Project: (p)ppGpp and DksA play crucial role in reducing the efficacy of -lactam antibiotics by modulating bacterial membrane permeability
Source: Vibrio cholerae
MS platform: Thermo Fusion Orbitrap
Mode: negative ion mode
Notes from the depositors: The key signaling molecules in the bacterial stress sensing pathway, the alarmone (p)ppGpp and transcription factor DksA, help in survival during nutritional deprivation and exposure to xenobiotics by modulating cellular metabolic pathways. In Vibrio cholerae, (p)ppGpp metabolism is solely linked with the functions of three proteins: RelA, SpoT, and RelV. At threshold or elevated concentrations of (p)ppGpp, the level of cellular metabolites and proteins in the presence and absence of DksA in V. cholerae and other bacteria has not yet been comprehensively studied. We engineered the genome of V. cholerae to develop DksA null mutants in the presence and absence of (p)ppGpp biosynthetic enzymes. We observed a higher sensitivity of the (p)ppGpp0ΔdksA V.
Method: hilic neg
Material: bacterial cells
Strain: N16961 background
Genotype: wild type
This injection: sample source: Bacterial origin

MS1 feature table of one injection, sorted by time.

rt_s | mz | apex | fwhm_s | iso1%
1320 | 132.0566 | 5.8e3 | 25 | -
1324 | 201.8020 | 1.4e4 | 53 | -
1326 | 682.4255 | 6.1e3 | 51 | -
1326 | 155.8655 | 5.3e3 | 62 | -
1326 | 178.8426 | 5.2e3 | 46 | -
1327 | 162.8390 | 4.0e4 | 14 | -
1329 | 330.7757 | 6.0e3 | 66 | -
1329 | 113.0242 | 5.1e3 | 92 | -
1331 | 646.4423 | 5.9e3 | 44 | -
1333 | 206.8790 | 6.0e3 | 32 | -
1335 | 444.6250 | 5.5e3 | 94 | -
1338 | 285.2712 | 5.2e3 | 30 | -
1338 | 230.9235 | 5.1e3 | 20 | -
1342 | 748.3415 | 5.6e3 | 16 | -
1342 | 560.6153 | 5.4e3 | 12 | -
1343 | 524.5490 | 8.1e3 | 87 | -
1343 | 125.9287 | 5.8e3 | 46 | -
1347 | 157.0519 | 5.2e3 | 27 | -
1347 | 374.9855 | 5.0e3 | 71 | -
1349 | 684.3927 | 5.9e3 | 16 | -
1352 | 828.2942 | 6.8e3 | 44 | -
1354 | 754.3613 | 6.1e3 | 35 | -
1358 | 169.8771 | 6.6e3 | 50 | -
1368 | 511.5758 | 5.4e3 | 20 | -
1370 | 152.0352 | 3.0e4 | 184 | -
